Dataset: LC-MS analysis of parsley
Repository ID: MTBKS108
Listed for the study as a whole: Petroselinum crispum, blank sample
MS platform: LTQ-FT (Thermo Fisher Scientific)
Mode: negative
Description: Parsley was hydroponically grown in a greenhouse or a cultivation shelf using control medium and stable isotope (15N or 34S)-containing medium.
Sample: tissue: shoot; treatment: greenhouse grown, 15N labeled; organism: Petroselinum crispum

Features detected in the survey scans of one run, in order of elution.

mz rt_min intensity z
695.648 38.27 6.9e4 -
1233.354 38.27 5.7e4 1
1391.304 38.27 5.0e4 1
489.105 38.27 4.5e4 1
335.135 38.27 4.2e4 -
1031.290 38.27 3.1e4 1
559.168 38.30 4.4e4 1
873.337 38.30 3.9e4 1
799.361 38.30 3.6e4 1
973.451 38.30 2.6e4 1
1155.304 38.30 1.9e4 1
795.325 38.30 1.8e4 -
923.378 38.32 5.0e4 1
853.372 38.32 3.6e4 1
725.194 38.32 2.4e4 1
623.165 38.32 2.3e4 -
825.323 38.32 2.2e4 1
553.207 38.32 2.1e4 -
613.941 38.32 2.0e4 -
690.682 38.32 1.8e4 -
973.377 38.32 1.7e4 -
736.727 38.32 1.7e4 -
949.451 38.36 4.2e4 1
775.361 38.36 2.8e4 1
581.631 38.36 2.7e4 -
1023.430 38.36 2.4e4 1
1003.462 38.36 2.3e4 1
1081.472 38.36 1.9e4 1
625.178 38.39 7.4e4 1
899.377 38.39 6.9e4 1
977.388 38.39 6.3e4 1
879.333 38.39 5.7e4 1
953.425 38.39 3.1e4 1
1027.389 38.39 2.5e4 1
661.236 38.39 2.5e4 1
925.451 38.39 2.4e4 1
1051.295 38.39 2.1e4 1
453.181 38.39 2.1e4 -
803.282 38.39 1.9e4 -
899.415 38.39 1.8e4 1
725.270 38.39 1.7e4 1
945.419 38.39 1.7e4 1
801.323 38.42 3.6e4 1
391.198 38.42 2.9e4 -
875.414 38.42 2.8e4 1
949.376 38.42 2.6e4 1
947.435 38.42 1.8e4 1
509.152 38.46 8.4e4 1
517.157 38.46 7.2e4 1
465.162 38.46 4.4e4 -
951.279 38.46 4.0e4 1
843.258 38.46 2.8e4 1
480.474 38.46 1.7e4 -
835.252 38.49 5.3e4 1
537.183 38.49 3.1e4 1
434.212 38.49 2.3e4 -
607.189 38.49 1.9e4 1
491.178 38.49 1.9e4 -
393.177 38.49 1.9e4 1
713.303 38.53 8.2e4 -
761.288 38.53 7.0e4 1
719.278 38.53 3.4e4 1
817.278 38.53 2.8e4 1
671.257 38.53 2.6e4 1
559.204 38.53 2.0e4 -
439.183 38.53 1.9e4 -
285.044 38.53 1.9e4 -
437.167 38.56 9.0e4 1
763.267 38.56 7.5e4 1
375.167 38.56 6.7e4 1
803.299 38.56 4.7e4 1
833.309 38.56 4.6e4 1
611.145 38.56 3.2e4 1
831.294 38.56 2.7e4 1
552.140 38.56 2.4e4 -
526.244 38.56 2.3e4 -
707.278 38.56 2.0e4 1
655.262 38.60 9.5e4 1
501.162 38.60 2.5e4 1
827.262 38.60 1.9e4 -
383.193 38.63 4.6e4 1
1087.262 38.63 4.1e4 -
645.205 38.63 2.2e4 1
1163.334 38.63 1.9e4 1
769.220 38.66 4.4e4 1
1095.300 38.66 4.0e4 1
495.209 38.66 3.2e4 1
1189.383 38.66 2.5e4 1
1451.826 38.70 3.9e4 1
725.128 38.70 3.0e4 -
1187.369 38.70 2.7e4 1
1495.367 38.70 1.8e4 1
613.215 38.70 1.7e4 1
1263.366 38.73 7.9e4 1
561.126 38.73 4.9e4 1
399.130 38.73 2.5e4 -
763.340 38.73 2.4e4 1
1169.287 38.73 2.4e4 1
553.215 38.73 1.8e4 -
671.235 38.73 1.7e4 -
